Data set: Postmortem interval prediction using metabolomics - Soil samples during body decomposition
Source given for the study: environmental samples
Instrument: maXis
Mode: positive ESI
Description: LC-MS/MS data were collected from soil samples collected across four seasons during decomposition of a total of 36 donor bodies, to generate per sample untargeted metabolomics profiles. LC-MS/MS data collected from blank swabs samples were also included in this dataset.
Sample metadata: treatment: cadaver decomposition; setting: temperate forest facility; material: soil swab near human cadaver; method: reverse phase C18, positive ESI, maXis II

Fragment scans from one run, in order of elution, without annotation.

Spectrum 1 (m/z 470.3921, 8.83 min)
mz_array = [107.089, 160.103, 165.170, 175.109, 204.150, 271.201, 317.289, 357.320, 393.347, 411.362, 412.340, 429.370, 430.367, 431.361, 435.450, 447.359, 447.391, 468.361]
intensity_array = [11, 7, 9, 10, 8, 15, 7, 9, 13, 14, 10, 100, 32, 8, 7, 8, 9, 7]

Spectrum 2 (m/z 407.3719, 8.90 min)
mz_array = [95.084, 109.105, 119.089, 125.050, 161.129, 189.171, 191.155, 191.182, 203.180, 204.183, 217.173, 217.205, 218.192, 247.247, 269.225, 297.229, 405.257, 407.368]
intensity_array = [34, 15, 16, 18, 20, 20, 13, 16, 100, 13, 22, 13, 15, 16, 13, 15, 13, 83]

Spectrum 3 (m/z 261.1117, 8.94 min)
mz_array = [151.107, 183.099, 191.130, 259.173]
intensity_array = [61, 100, 68, 93]

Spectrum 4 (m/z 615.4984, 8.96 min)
mz_array = [94.073, 117.065, 161.112, 169.096, 181.205, 207.219, 297.227, 300.154, 335.189, 339.308, 411.358, 429.283, 491.363, 517.309, 523.444, 597.482, 613.416, 615.494]
intensity_array = [15, 12, 14, 15, 15, 15, 13, 14, 17, 22, 15, 14, 12, 14, 13, 14, 16, 100]

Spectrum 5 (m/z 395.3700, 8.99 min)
mz_array = [87.047, 100.111, 173.106, 173.129, 190.166, 195.134, 201.161, 256.087, 268.183, 269.184, 276.279, 299.271, 322.225, 377.321, 379.321, 379.377, 393.300, 395.365]
intensity_array = [19, 15, 13, 23, 14, 16, 13, 15, 45, 12, 12, 17, 15, 26, 16, 13, 27, 100]

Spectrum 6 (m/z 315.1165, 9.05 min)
mz_array = [97.063, 97.101, 101.055, 149.059, 149.186, 150.061, 239.163, 239.245, 257.258, 313.221, 313.273]
intensity_array = [16, 12, 9, 100, 5, 15, 12, 9, 8, 18, 31]

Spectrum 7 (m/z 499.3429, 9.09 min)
mz_array = [106.076, 125.064, 161.117, 187.136, 215.104, 218.137, 259.127, 319.124, 383.239, 439.340, 481.303, 489.819, 496.368, 496.411, 497.329, 497.375, 497.410, 499.349]
intensity_array = [9, 12, 11, 8, 8, 8, 6, 5, 10, 5, 9, 5, 7, 5, 6, 8, 11, 100]

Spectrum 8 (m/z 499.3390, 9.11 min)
mz_array = [234.142, 251.069, 279.218, 323.315, 354.229, 355.239, 357.171, 379.291, 423.250, 461.290, 497.126, 497.338, 497.397, 497.423]
intensity_array = [66, 60, 53, 66, 20, 61, 35, 20, 22, 46, 26, 68, 78, 100]

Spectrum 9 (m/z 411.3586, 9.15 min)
mz_array = [95.093, 201.161, 229.163, 231.130, 254.196, 255.221, 273.921, 274.880, 287.278, 329.241, 373.367, 394.403, 409.347, 409.406]
intensity_array = [60, 49, 67, 48, 48, 49, 21, 37, 61, 100, 36, 42, 63, 37]

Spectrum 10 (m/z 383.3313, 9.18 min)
mz_array = [85.105, 137.061, 149.124, 163.115, 163.153, 175.126, 191.173, 231.166, 247.255, 247.308, 271.174, 288.271, 312.336, 325.303, 338.345, 381.194, 381.341, 383.331]
intensity_array = [12, 11, 11, 30, 16, 12, 8, 15, 13, 3, 10, 11, 8, 9, 25, 18, 15, 100]

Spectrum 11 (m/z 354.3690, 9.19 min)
mz_array = [88.075, 91.039, 124.999, 222.064, 252.127, 335.191, 352.209, 354.368]
intensity_array = [7, 6, 4, 5, 4, 7, 4, 100]

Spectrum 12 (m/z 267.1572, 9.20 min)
mz_array = [153.096, 223.204]
intensity_array = [100, 100]

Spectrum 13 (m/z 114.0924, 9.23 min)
mz_array = [114.033, 114.070, 114.092, 114.153]
intensity_array = [10, 11, 100, 3]

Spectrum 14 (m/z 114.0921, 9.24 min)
mz_array = [113.060, 114.057, 114.090]
intensity_array = [10, 29, 100]

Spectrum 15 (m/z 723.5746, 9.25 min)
mz_array = [137.090, 166.168, 190.007, 227.123, 261.136, 293.199, 307.258, 327.214, 441.268, 467.250, 483.374, 544.481, 704.534, 707.499, 721.503, 721.552, 721.592, 723.566]
intensity_array = [4, 5, 5, 4, 7, 5, 12, 5, 4, 4, 6, 4, 5, 5, 9, 15, 12, 100]

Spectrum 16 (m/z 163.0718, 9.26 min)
mz_array = [105.025, 163.076]
intensity_array = [16, 100]

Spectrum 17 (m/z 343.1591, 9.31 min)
mz_array = [105.024, 121.100, 163.045, 163.074, 165.092, 173.991, 255.050, 277.098, 283.146, 283.279, 341.250, 341.315, 341.362]
intensity_array = [9, 27, 20, 100, 21, 5, 21, 12, 24, 25, 15, 15, 16]

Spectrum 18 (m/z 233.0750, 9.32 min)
mz_array = [204.113, 214.113, 233.071]
intensity_array = [13, 11, 100]

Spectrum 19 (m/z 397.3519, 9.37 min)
mz_array = [135.123, 171.111, 187.148, 195.127, 240.195, 245.091, 247.202, 322.237, 327.305, 378.269, 378.332, 378.376, 380.353, 395.089, 395.304, 395.337, 395.389, 397.346]
intensity_array = [10, 7, 8, 13, 7, 8, 10, 7, 7, 13, 9, 8, 15, 7, 9, 25, 8, 100]

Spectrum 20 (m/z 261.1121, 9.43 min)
mz_array = [260.121, 260.900, 261.053, 261.114]
intensity_array = [7, 8, 12, 100]

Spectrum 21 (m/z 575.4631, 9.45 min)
mz_array = [91.042, 117.090, 121.104, 173.115, 175.130, 180.131, 184.146, 189.110, 245.223, 318.193, 319.226, 331.278, 337.084, 341.300, 405.391, 426.344, 573.441, 575.464]
intensity_array = [9, 9, 8, 7, 7, 6, 8, 7, 7, 8, 32, 7, 8, 8, 6, 7, 7, 100]

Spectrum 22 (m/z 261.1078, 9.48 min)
mz_array = [85.072]
intensity_array = [100]

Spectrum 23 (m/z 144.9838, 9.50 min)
mz_array = [121.965, 144.984]
intensity_array = [100, 37]

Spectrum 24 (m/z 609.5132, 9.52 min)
mz_array = [121.099, 183.139, 233.178, 251.242, 279.199, 279.234, 297.236, 307.259, 313.276, 323.255, 353.258, 354.264, 355.283, 365.098, 591.434, 591.483, 592.505, 609.512]
intensity_array = [30, 55, 31, 44, 32, 45, 33, 26, 95, 28, 33, 45, 46, 27, 35, 100, 63, 30]

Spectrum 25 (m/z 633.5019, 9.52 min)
mz_array = [144.085, 199.109, 233.225, 279.227, 307.274, 313.279, 339.276, 340.246, 340.296, 349.238, 352.273, 375.245, 517.274, 617.509, 618.515, 630.477, 631.477, 633.510]
intensity_array = [7, 5, 5, 17, 7, 8, 13, 7, 6, 6, 5, 7, 6, 13, 5, 5, 45, 100]

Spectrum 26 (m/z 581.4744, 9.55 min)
mz_array = [83.076, 124.090, 161.136, 173.124, 174.090, 207.164, 268.143, 279.226, 282.277, 297.244, 299.264, 327.272, 386.898, 395.342, 439.342, 564.418, 579.501, 581.471]
intensity_array = [6, 5, 8, 6, 6, 5, 6, 10, 4, 10, 5, 5, 5, 5, 4, 5, 7, 100]

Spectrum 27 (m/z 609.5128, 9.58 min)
mz_array = [91.052, 184.139, 233.226, 254.230, 261.214, 279.206, 279.230, 293.207, 313.276, 314.282, 353.230, 353.272, 354.267, 591.501, 592.461, 592.501, 607.524, 609.521]
intensity_array = [18, 18, 18, 18, 17, 24, 29, 19, 51, 49, 23, 60, 22, 100, 23, 34, 19, 41]

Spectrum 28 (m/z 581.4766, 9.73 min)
mz_array = [141.123, 203.143, 221.911, 231.158, 237.116, 262.239, 262.261, 265.124, 265.274, 278.174, 280.226, 280.267, 287.201, 339.117, 544.513, 562.524, 579.485, 581.468]
intensity_array = [5, 6, 6, 7, 5, 6, 5, 5, 5, 6, 5, 5, 6, 4, 8, 6, 15, 100]

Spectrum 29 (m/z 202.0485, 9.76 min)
mz_array = [87.034, 157.100, 160.078, 185.109, 202.052]
intensity_array = [13, 16, 13, 17, 100]

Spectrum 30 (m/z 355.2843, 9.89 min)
mz_array = [89.884, 187.131, 245.168, 310.264, 311.119, 336.304, 355.280]
intensity_array = [4, 6, 13, 5, 5, 4, 100]
